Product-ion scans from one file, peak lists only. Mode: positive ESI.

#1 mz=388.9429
   Ion m/z     I(rel)
=====================
  106.9645         10
  117.0686         11
  118.0868         15
  126.1692          9
  152.9641         10
  182.1936         10
  228.2507         11
  251.9194         17
  252.9272        100
  284.7270         10
  290.0346         10
  310.6811         10
  329.1637         11
  330.0376         11
  336.8938         10
  353.1056         10
  378.4193         10
  388.9422         22

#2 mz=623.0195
   Ion m/z     I(rel)
=====================
  112.9140          6
  194.7720          6
  214.9714         37
  234.1873          6
  238.1618         12
  327.1100          6
  337.8889          6
  350.9871         77
  380.0737          7
  405.8091          6
  464.3563          7
  481.0444          7
  487.0025         99
  533.6230          7
  551.5238          7
  614.8583          7
  617.2053          8
  623.0182        100

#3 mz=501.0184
   Ion m/z     I(rel)
=====================
  132.0679          7
  184.9548          7
  197.9898          7
  202.2146          6
  214.9716         13
  218.9498          8
  227.9793          8
  228.9871          9
  241.1818          7
  290.2425          9
  350.9868         54
  365.0024        100
  379.0147          7
  381.3421          6
  433.1276          7
  447.0063          8
  491.1747          8
  501.0181         60

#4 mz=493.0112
   Ion m/z     I(rel)
=====================
  149.0954          5
  179.1294          5
  187.0804          5
  193.8709          5
  214.9328          5
  219.9718         22
  220.9796        100
  310.7089          6
  320.2145          7
  328.3044          5
  355.9869          5
  356.9950         95
  383.7752          5
  404.2173          6
  406.1424          5
  411.3805          6
  438.1606          5
  453.1519          7

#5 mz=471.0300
   Ion m/z     I(rel)
=====================
  198.9977         76
  335.0130        100
  471.0286         64

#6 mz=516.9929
   Ion m/z     I(rel)
=====================
  104.1076         46
  146.9821         34
  230.9455         12
  311.2575         12
  366.9606          5
  380.9762          4
  457.2314        100
  458.2345         17

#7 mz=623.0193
   Ion m/z     I(rel)
=====================
  149.0494          6
  168.9969          6
  214.9717          9
  238.1552         10
  268.9442          6
  285.1961          6
  350.9870         66
  353.0807          6
  353.6701          6
  362.7823          6
  389.1745          7
  459.3792          6
  487.0028         84
  491.1099          6
  534.2399          7
  539.0272          6
  570.7680          6
  623.0184        100

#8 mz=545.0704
   Ion m/z     I(rel)
=====================
  104.1076        100
  146.9820         26
  147.0697         20
  203.1457         20
  273.0388         25
  308.9455         20
  335.0712         20
  335.2913         23
  340.0003         21
  371.3167         22
  383.7539         20
  402.9828         19
  438.3367         20
  485.2623         99
  486.2654         36
  488.0545         19
  514.5470         20
  533.2051         21

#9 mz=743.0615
   Ion m/z     I(rel)
=====================
  190.0334          7
  198.9977         32
  237.2843          9
  237.2872          9
  259.0328          7
  335.0132         68
  359.9029          9
  398.4689          7
  471.0288        100
  491.1334          9
  556.6858          8
  607.0440         41
  608.0485         10
  638.1946          8
  653.9588          7
  669.3302          7
  713.2015          7
  743.0603         86

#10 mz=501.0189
   Ion m/z     I(rel)
=====================
  104.0821          4
  123.0327          4
  172.2138          4
  183.0578          4
  214.9715          6
  219.1903          4
  228.9869          6
  299.8546          4
  301.9533          4
  323.3879          4
  350.9869         54
  365.0025         71
  419.4857          5
  446.7822          4
  454.6949          4
  460.2601          5
  494.9880          4
  501.0182        100

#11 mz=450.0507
   Ion m/z     I(rel)
=====================
  159.0055        100
  160.0088          6
  177.0159         20
  246.8544          4
  252.1091          4
  295.0208         23
  296.0243         15
  313.0313         82
  314.0346         16
  450.0503         36

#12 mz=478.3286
   Ion m/z     I(rel)
=====================
  103.1242          2
  104.1055          3
  104.1077          3
  139.8640          3
  163.0156          3
  206.0553          9
  292.1076          3
  308.0428          3
  366.2003          2
  386.3677          3
  408.9414          2
  416.7298          3
  419.2547         14
  431.1801          3
  448.4497          2
  455.4979          3
  475.0236          2
  478.3280        100

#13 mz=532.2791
   Ion m/z     I(rel)
=====================
  104.1076         40
  105.8522          4
  162.9558          7
  187.8922          4
  191.0568          4
  216.8112          5
  282.9484          4
  332.9457          5
  356.9951          5
  371.4383          4
  408.2329          5
  467.3299          5
  473.2052         35
  473.2266          8
  491.1607          4
  491.1706          5
  503.2276          4
  532.2785        100

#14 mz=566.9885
   Ion m/z     I(rel)
=====================
  113.1384         14
  120.1228         12
  154.1440         13
  162.8568         12
  190.2217         13
  295.0209         22
  328.8193         15
  335.0559         13
  341.7586         12
  349.2863         12
  361.2557         15
  431.0359        100
  464.3815         12
  476.3156         13
  505.1502         14
  547.3826         12
  549.1394         12
  564.0730         13

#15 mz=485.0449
   Ion m/z     I(rel)
=====================
  116.0918          6
  129.0522          6
  175.9085          7
  198.9977        100
  206.8006          6
  212.0054          6
  212.9561         10
  213.0133         47
  227.8557          6
  304.3716          7
  335.0131         56
  338.0932          7
  349.0287         77
  359.1500         10
  406.3637          6
  456.0547          7
  478.2691          7
  485.0443         64

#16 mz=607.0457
   Ion m/z     I(rel)
=====================
  109.1198          5
  197.9900          7
  198.9978         96
  203.2464          6
  227.7584          6
  238.2606          6
  238.2637          9
  305.3063          5
  335.0133        100
  414.6961          5
  434.2801          5
  447.6669          5
  471.0290         46
  488.8955          6
  506.5842          5
  565.8969          5
  592.5975          7
  607.0443         34

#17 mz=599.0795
   Ion m/z     I(rel)
=====================
  141.1152          6
  188.9761          5
  234.7521          5
  235.1779          5
  255.7757          5
  274.9031          5
  320.8907          5
  327.0467         21
  345.8584          6
  403.4691          7
  413.1495          6
  463.0626         24
  479.9591          6
  490.1673          6
  491.1674          9
  576.8031          6
  592.8260          6
  599.0787        100

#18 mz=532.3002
   Ion m/z     I(rel)
=====================
  104.1077        100
  118.0812         13
  122.8578         12
  163.0678         13
  198.0770         12
  257.1261         13
  260.1878         12
  292.1756         14
  355.4104         13
  379.0839         14
  401.8884         12
  430.1343         17
  432.1960         12
  452.7492         12
  473.2056         89
  473.2267         16
  513.9963         12
  532.2998         72

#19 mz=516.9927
   Ion m/z     I(rel)
=====================
  104.1077         49
  129.8826          6
  146.9821         26
  157.8734          5
  212.0689          5
  237.1777          6
  310.2464          5
  311.2575          6
  336.4189          6
  349.7636          5
  380.9762         11
  385.9922          5
  455.4643          5
  457.2316        100
  467.3733          5
  491.1692          8
  493.8862          5
  516.9922          6

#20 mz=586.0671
   Ion m/z     I(rel)
=====================
  104.1077         11
  159.0055        100
  208.8438          6
  252.1479          6
  284.0877          6
  295.0208         20
  300.3712          6
  313.0313         62
  333.7529          6
  423.2145          7
  449.0470         56
  450.0504         27
  451.7069          6
  490.2069          6
  527.2518         20
  527.2728         11
  572.2537          7
  586.0661         12

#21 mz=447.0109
   Ion m/z     I(rel)
=====================
  150.0477          5
  174.9793         11
  176.0081          5
  196.8913          5
  204.9099          5
  251.9675          4
  277.3016          4
  293.1477          5
  310.0438          4
  310.9946         85
  316.7069          4
  319.0852          5
  319.0905          5
  332.0720          5
  335.9203          5
  365.1181          5
  420.7271          5
  447.0103        100

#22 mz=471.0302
   Ion m/z     I(rel)
=====================
  197.9899          5
  198.9977         58
  334.0054          4
  335.0130         89
  336.0165          6
  471.0288        100

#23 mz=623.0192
   Ion m/z     I(rel)
=====================
  173.0961          6
  205.2446          6
  214.9714         10
  238.1464         10
  298.9165          6
  316.8401          6
  347.3997          7
  350.9868        100
  362.4306          6
  375.0163          6
  455.0405          7
  463.4917          6
  481.4542          7
  487.0027         50
  551.7629          7
  567.5092          6
  581.8760          6
  603.3571          6

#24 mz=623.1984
   Ion m/z     I(rel)
=====================
  168.8639          4
  211.7539          4
  214.9715         13
  238.1548          5
  350.9867         83
  351.9899          8
  362.4129          4
  487.0025        100
  488.0053          8

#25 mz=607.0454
   Ion m/z     I(rel)
=====================
  116.0726          5
  169.8301          6
  198.9978         28
  238.2666          7
  248.7684          5
  276.1403          5
  333.0952          5
  335.0132        100
  348.7335          5
  350.8005          5
  364.9612          5
  376.2527          6
  391.2264          5
  391.7590          6
  470.4720          6
  471.0290         81
  530.3721          6
  607.0449         49

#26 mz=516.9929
   Ion m/z     I(rel)
=====================
  104.1076         68
  112.9789          6
  146.9822         40
  220.7506          6
  229.9375          6
  230.9454         11
  255.9483          6
  270.0635          6
  291.7183          6
  304.8055          6
  308.3794          7
  311.2574         25
  312.2611          7
  341.3075          6
  360.7366          6
  404.6937          6
  457.2314        100
  458.2346         27

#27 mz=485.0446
   Ion m/z     I(rel)
=====================
  197.9898          9
  198.9977         48
  212.0058          9
  213.0133         23
  213.9637          7
  225.2572          6
  228.2074          5
  257.7768          6
  274.2829          6
  335.0132         35
  348.8207          5
  349.0287         77
  349.0675          6
  383.2356          6
  403.3782          6
  437.7175          6
  461.0049          5
  485.0444        100

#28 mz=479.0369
   Ion m/z     I(rel)
=====================
  116.9780         20
  125.0004         24
  151.9211         20
  199.0159         21
  206.0552        100
  207.1348         19
  208.2489         19
  246.8018         21
  308.1766         20
  340.7593         20
  355.3548         19
  375.2216         21
  380.7921         19
  398.0949         20
  399.8634         23
  419.2540         33
  453.8462         22
  474.1504         20

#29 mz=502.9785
   Ion m/z     I(rel)
=====================
  104.1077          6
  119.8541          6
  135.9004          6
  171.8433          6
  171.8767          6
  230.9455         13
  261.2831          6
  271.3199          6
  300.1015          8
  305.8165          7
  323.0540          7
  366.9608        100
  405.4855          6
  443.2526         11
  448.1807          7
  477.2413          6
  491.1760          8
  502.9766         88

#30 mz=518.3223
   Ion m/z     I(rel)
=====================
  104.1077         62
  146.9821         20
  313.2732          8
  458.2349         13
  459.2473         73
  460.2507          3
  518.3207        100

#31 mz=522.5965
   Ion m/z     I(rel)
=====================
  100.0856          6
  101.9230          6
  104.1076         30
  136.0802          6
  154.0874          6
  184.0733        100
  187.0754          6
  230.1757          7
  291.7560          6
  367.4490          7
  377.0710          6
  380.6708          8
  441.0374          6
  443.7103          7
  444.3493          6
  467.1806          6
  511.7858          7
  522.5954         38

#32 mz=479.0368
   Ion m/z     I(rel)
=====================
  102.0803         58
  125.0003         81
  133.0584         59
  163.0157         68
  184.0734         72
  194.9329         53
  235.1518         54
  247.0798         53
  323.2561         53
  336.6816         65
  340.2468         55
  353.2246         51
  387.3654         54
  415.3140         66
  419.2537        100
  441.8536         58
  445.5104         52
  454.7042         52

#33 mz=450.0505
   Ion m/z     I(rel)
=====================
  118.9490          8
  135.1464          8
  136.8351          7
  159.0054        100
  160.0088         11
  174.7933          8
  177.0159         10
  193.7814          7
  198.0149          7
  200.2517          8
  224.1884          8
  295.0207         18
  313.0312         79
  314.0347         16
  315.8192          8
  439.4687          9
  447.6986          8
  450.0500         94

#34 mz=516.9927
   Ion m/z     I(rel)
=====================
  104.1076         41
  124.0816          4
  141.1257          5
  146.9820         31
  168.9628          5
  199.9335          4
  207.0003          6
  207.0722          5
  264.7983          5
  299.2974          5
  376.0579          5
  380.9761          7
  457.1801          6
  457.2313        100
  458.2343          8
  469.4362          5
  491.2279          6
  511.8410          5

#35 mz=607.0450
   Ion m/z     I(rel)
=====================
  124.0143          3
  194.9628          3
  195.0197          3
  198.9977         10
  238.2738          4
  296.9695          3
  335.0130         51
  336.0164          3
  462.2434          3
  470.6518          3
  471.0290         50
  472.0322          9
  488.5519          3
  549.5455          3
  559.0665          3
  560.2099          3
  579.6564          3
  607.0447        100

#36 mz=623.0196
   Ion m/z     I(rel)
=====================
  213.9635          8
  214.9689          5
  214.9714         37
  216.8759          5
  221.2756          4
  349.9790          4
  350.9870        100
  362.1517          4
  466.2427          5
  487.0027         58
  487.0769          5
  506.1258          4
  515.4433          4
  556.9003          5
  565.2856          5
  579.3326          5
  598.7109          5
  623.0176         22

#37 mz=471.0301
   Ion m/z     I(rel)
=====================
  197.9899          9
  198.9977         83
  335.0130        100
  471.0287         21

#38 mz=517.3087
   Ion m/z     I(rel)
=====================
  104.1076        100
  146.9820         45
  151.1398          5
  190.2125          5
  193.8272          5
  194.7677          6
  215.9668          5
  248.9681          5
  251.2524          5
  311.2573         20
  380.9758          8
  401.1993          5
  417.1752          5
  457.2311         85
  458.2346         34
  459.2468         77
  460.0254          5
  517.3082         55

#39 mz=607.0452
   Ion m/z     I(rel)
=====================
  148.1218          5
  197.9897          5
  198.9976         91
  207.2139          5
  220.7836          5
  224.8223          5
  229.1851          5
  238.2654          9
  335.0130        100
  406.2188          5
  471.0286         50
  491.1103          5
  496.4421          5
  527.5653          6
  547.2253          5
  566.4740          6
  601.0195          5
  607.0446         45

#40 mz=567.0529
   Ion m/z     I(rel)
=====================
  107.1210          6
  159.0055         12
  269.3003          6
  288.2569          6
  295.0208         30
  315.2750          7
  354.6965          7
  356.8035          7
  359.1490          6
  406.8676          7
  431.0365        100
  448.7603          6
  448.7986          6
  450.9160          6
  470.3458          7
  472.3782          7
  557.8427          6
  567.0527         89

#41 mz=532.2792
   Ion m/z     I(rel)
=====================
  104.1077         30
  108.0033          6
  162.9559         13
  243.9823          6
  267.7762          6
  287.1774          7
  319.8998          6
  357.3603          6
  390.4291          6
  396.8032          6
  403.0641          6
  453.5560          6
  465.3195          7
  473.2051         29
  477.5662          6
  499.7138          7
  528.3801          7
  532.2789        100

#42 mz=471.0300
   Ion m/z     I(rel)
=====================
  197.9899         14
  198.9978         83
  329.8430          4
  335.0131        100
  346.9349          4
  471.0289         39

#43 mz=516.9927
   Ion m/z     I(rel)
=====================
  104.1077         60
  136.8216          4
  146.9821         40
  241.9552          4
  270.8774          4
  279.1670          4
  308.7528          4
  311.2573          6
  345.7409          4
  392.1901          5
  436.8577          4
  457.2315        100
  458.2346         23
  513.0643          5

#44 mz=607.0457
   Ion m/z     I(rel)
=====================
  197.9899         13
  198.9978         36
  238.2685          4
  334.0054          6
  335.0131        100
  471.0289         69
  607.0449         79

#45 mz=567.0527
   Ion m/z     I(rel)
=====================
  118.8583          5
  159.0056          7
  170.0859          5
  184.0733          6
  192.0853          5
  295.0209          8
  296.9388          6
  329.1802          5
  334.7057          5
  401.0584          5
  431.0369         57
  432.0400          7
  445.3157          5
  447.0767          5
  453.8400          5
  456.4406          5
  467.4644          6
  567.0529        100

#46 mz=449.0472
   Ion m/z     I(rel)
=====================
  114.0720          6
  148.0213          6
  159.0055        100
  160.0088          7
  162.1030          6
  164.8188          6
  172.8730          6
  176.0081          9
  177.0160          7
  217.0371          6
  237.1729          6
  255.7742          6
  295.0206         12
  313.0311         27
  397.7311          6
  428.9860          6
  439.5037          6
  449.0472          8

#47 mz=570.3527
   Ion m/z     I(rel)
=====================
  104.1077         32
  124.0786          7
  146.9821         24
  222.0740          6
  224.1161          6
  272.0021          6
  308.9376          7
  345.8732          6
  347.1125          6
  365.3040          9
  375.2390          6
  387.2867          6
  389.3015          6
  511.2782         89
  541.4682          7
  551.0351          6
  564.1498          7
  570.3521        100

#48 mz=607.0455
   Ion m/z     I(rel)
=====================
  142.0601          4
  145.8724          4
  147.0042          4
  178.0824          4
  197.9897          6
  198.9976         61
  238.2538          5
  238.8507          4
  284.7659          4
  293.2938          4
  308.8831          4
  335.0131        100
  336.0163         16
  359.1734          4
  471.0287         70
  504.8912          4
  583.3682          5
  607.0450         68

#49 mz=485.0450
   Ion m/z     I(rel)
=====================
  197.9900          6
  198.9978         79
  212.9558          5
  213.0134         47
  335.0130         75
  348.9713          5
  349.0287        100
  485.0446         86

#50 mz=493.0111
   Ion m/z     I(rel)
=====================
  102.9317          4
  104.0514          4
  157.1599          5
  180.9041          5
  219.9717         17
  220.9797         70
  253.2705          4
  257.9714          4
  330.3978          5
  351.2524          4
  355.2950          5
  355.9870          4
  356.9951        100
  385.4383          4
  390.2955          4
  420.5180          5
  461.1945          4
  493.0111         56

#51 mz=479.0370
   Ion m/z     I(rel)
=====================
  123.9421         27
  126.8669         26
  190.7922         25
  206.0551        100
  235.8536         27
  245.7693         26
  281.8560         27
  291.9165         27
  309.8387         26
  320.1974         32
  326.2216         25
  380.2284         25
  397.1755         25
  419.2543         37
  440.1862         30
  465.8939         23
  466.3061         25

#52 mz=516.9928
   Ion m/z     I(rel)
=====================
  104.1077         63
  146.9821         28
  220.1942          5
  230.9456          7
  237.1178          5
  244.9611          5
  252.8559          5
  311.2571         22
  346.9457          4
  349.3333          5
  366.9605          5
  380.9769          7
  418.2028          5
  420.7909          5
  457.2317        100
  458.2350         27
  472.2900          5
  491.0998          6

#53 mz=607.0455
   Ion m/z     I(rel)
=====================
  197.9900         10
  198.9978         44
  335.0132        100
  471.0288         62
  472.0320          8
  607.0450         59

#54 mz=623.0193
   Ion m/z     I(rel)
=====================
  238.1418         12
  249.2785          8
  348.6835          9
  350.9869        100
  354.7401          7
  420.2880          8
  480.0305          9
  487.0021         75
  491.1692         11
  499.7157          8
  526.5575          9
  533.4659          8
  540.6887          9
  583.8346          8
  595.2517          8
  602.6175          8
  603.5493          8
  623.0179         78

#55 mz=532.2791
   Ion m/z     I(rel)
=====================
  103.9950          6
  104.1077         40
  121.0405          6
  150.0237          7
  184.1825          7
  295.7228          6
  311.0365          6
  340.1606          7
  356.9022          6
  408.8032          7
  425.0871          6
  457.3795          7
  473.2054         23
  473.2262         13
  491.1644          7
  506.9324          7
  516.5997          7
  532.2786        100

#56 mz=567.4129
   Ion m/z     I(rel)
=====================
  119.8603          7
  125.0115          7
  153.1216          7
  159.0054         23
  183.1720          7
  218.9581          7
  272.9432          8
  295.0208         25
  350.1591          7
  350.9093          7
  377.0205          7
  384.7586          7
  414.2896          7
  431.0362        100
  432.0394          7
  435.3825          9
  438.3021          7
  540.2405          8

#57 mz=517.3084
   Ion m/z     I(rel)
=====================
  101.0373          6
  104.1076         97
  133.9136          6
  146.9819         38
  166.9510          5
  214.0275          7
  230.9451          8
  260.9017          6
  306.1405          6
  311.2569          8
  313.2726          7
  326.2722          7
  402.4083          6
  432.4078          6
  457.2312        100
  458.2343         22
  459.2469         44
  517.3074         11

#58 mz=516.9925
   Ion m/z     I(rel)
=====================
  104.1076         45
  128.0164         12
  142.9679         10
  146.9823         11
  173.9527         11
  197.9740         10
  199.8014         10
  230.9453         11
  275.8642         11
  278.2448         12
  284.8759          9
  309.1750         11
  322.3470         10
  333.1931         10
  359.6740         12
  367.1060         10
  457.2313        100
  491.1430         15

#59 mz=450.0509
   Ion m/z     I(rel)
=====================
  159.0055        100
  177.0160         22
  200.1174          4
  228.7525          4
  295.0205          6
  313.0314         53
  314.0344          5
  314.3094          4
  450.0509          7

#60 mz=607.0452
   Ion m/z     I(rel)
=====================
  114.8532          6
  127.9112          7
  164.0143          8
  172.9960          7
  197.9898          9
  198.9977        100
  200.0010          6
  230.8648          6
  238.2615          7
  335.0130         96
  359.1334          7
  443.2273          7
  470.0204          7
  471.0287         30
  480.1573          6
  531.8145          8
  571.8713          7
  607.0445         62

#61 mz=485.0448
   Ion m/z     I(rel)
=====================
  137.9978          5
  156.1951          4
  164.9170          5
  174.8873          5
  198.9977          9
  204.1603          5
  207.2451          4
  213.0134          5
  285.8672          4
  335.0133         45
  336.6774          5
  348.9714          5
  349.0290         45
  350.0320          6
  399.0612          5
  410.2737          5
  432.6921          4
  485.0447        100

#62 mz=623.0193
   Ion m/z     I(rel)
=====================
  184.0735          6
  210.2612          5
  214.9716         25
  238.1456          9
  238.1483          6
  256.2587          5
  257.1466          8
  289.0296          5
  309.8124          5
  334.9534          5
  350.9870        100
  373.2899          5
  376.6981          6
  439.6963          5
  458.9908          5
  487.0029         48
  536.5874          5
  623.0186         60

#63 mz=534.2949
   Ion m/z     I(rel)
=====================
  104.1077         86
  112.9026          4
  123.9642          5
  156.1377          4
  195.8989          4
  212.0906          4
  225.0242          4
  242.9727          4
  265.0150          4
  269.7791          4
  354.7608          4
  355.7213          4
  367.3798          5
  374.4185          4
  443.3562          4
  475.2208         59
  498.0565          4
  534.2943        100

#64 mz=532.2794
   Ion m/z     I(rel)
=====================
  102.0970          4
  104.1076         31
  198.8993          4
  246.0623          4
  266.2971          4
  278.1036          4
  316.1063          4
  324.8774          4
  340.1350          4
  361.3495          4
  417.3817          4
  455.9208          4
  468.1905          4
  473.2054         26
  473.2258          8
  491.1362          4
  519.6931          4
  532.2787        100

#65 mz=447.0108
   Ion m/z     I(rel)
=====================
  104.9894          7
  111.9114          6
  122.1433          7
  128.9601          7
  158.0068          7
  163.0991          6
  174.9793         15
  175.2107          6
  187.9756          7
  197.8052          9
  233.1338          7
  277.8972          6
  300.6858          8
  310.9944        100
  312.0236         12
  397.3601          9
  416.2131          7
  447.0100         58

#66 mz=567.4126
   Ion m/z     I(rel)
=====================
  108.1400         14
  111.9922         14
  118.1533         15
  126.1685         14
  172.0339         15
  196.8832         16
  208.9459         14
  213.8928         14
  228.1403         14
  230.8600         16
  236.2077         15
  316.3270         15
  403.0249         15
  431.0364        100
  442.2868         15
  502.6918         18
  507.1384         16
  558.4156         18

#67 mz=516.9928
   Ion m/z     I(rel)
=====================
  104.1077        100
  146.9820         20
  156.8107         15
  178.8714         16
  230.9455         16
  231.8159         17
  244.9612         17
  267.8522         15
  294.7378         15
  309.2969         17
  339.9120         15
  417.4777         16
  440.4760         18
  448.0710         15
  457.2310         77
  458.2347         22
  469.0135         15
  516.9916         55

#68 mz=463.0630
   Ion m/z     I(rel)
=====================
  159.0055         57
  173.0210         31
  181.9893          7
  211.2529          8
  236.1037          8
  237.7944          7
  249.2258          7
  257.1053          8
  287.2080         10
  309.0363         13
  313.0311         15
  327.0469         33
  346.4031          7
  370.0171          7
  379.2332          7
  403.7224          7
  404.6785          8
  463.0623        100

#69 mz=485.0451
   Ion m/z     I(rel)
=====================
  103.8988          6
  114.8640          6
  124.9989          7
  132.9292          6
  167.8920          7
  171.8806          7
  181.9374          6
  198.9978         39
  212.0055         10
  268.1737          6
  308.0191          6
  332.8888          7
  335.0132         43
  345.4245          6
  349.0286         92
  431.7931          6
  481.8733          7
  485.0444        100

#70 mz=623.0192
   Ion m/z     I(rel)
=====================
  130.0297          4
  214.9717          6
  218.7762          4
  238.1504          7
  267.1929          4
  279.9643          4
  350.9870         67
  375.3861          4
  425.6698          4
  447.1329          4
  477.6505          4
  487.0028         66
  491.1014          5
  511.6140          4
  524.3322          4
  592.0020          5
  611.1061          4
  623.0185        100

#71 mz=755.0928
   Ion m/z     I(rel)
=====================
  110.0737         24
  119.8764         23
  146.9821         41
  263.7613         24
  279.9259         23
  301.2415         23
  391.2794         24
  395.4865         23
  456.1903         25
  491.0943         32
  538.1503         29
  550.4598         27
  571.4682        100
  580.0663         27
  630.4807         24
  681.6919         26
  692.0536         24
  695.4590         95

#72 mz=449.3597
   Ion m/z     I(rel)
=====================
  104.1293          6
  129.0329          5
  135.9863          6
  159.0055        100
  176.0080          7
  184.8502          5
  251.2626          5
  258.9024          6
  293.1862          7
  293.2001          6
  295.0206         34
  313.0313         94
  314.0346          6
  343.2085          6
  345.2458          5
  347.1087          7
  437.1195          6
  449.3593          7

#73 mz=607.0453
   Ion m/z     I(rel)
=====================
  167.8315          4
  197.9898          9
  198.9977         34
  238.2656          5
  239.9895          4
  299.0675          4
  325.2766          4
  333.8787          5
  335.0130        100
  351.9954          5
  386.2242          4
  400.0141          4
  454.7813          4
  471.0287         58
  491.1342          5
  539.1428          4
  600.0704          4
  607.0444         34

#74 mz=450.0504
   Ion m/z     I(rel)
=====================
  156.0196          6
  159.0055        100
  160.0088         10
  173.9503          6
  177.0159         13
  183.0191          6
  199.0310          6
  223.7803          7
  242.0167          6
  295.0205         14
  313.0312         87
  314.0344         13
  335.7277          7
  337.1735          7
  406.6702          6
  437.2119          6
  442.4174          7
  450.0502         27

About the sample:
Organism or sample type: Bathymodiolus puteoserpentis
Preparation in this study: Cryosections of mussel gill tissue, DHB matrix, AP-MALDI imaging in positive mode with MS/MS at different collision energies on a high-resolution Orbitrap instrument.
This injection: method: AP-MALDI imaging, DHB matrix, positive mode
Project: MetaboLights MTBLS805 - GNPS Spatial metabolomics of in situ, host-microbe interactions (On-tissue MALDI imaging MS/MS assay)
Accession: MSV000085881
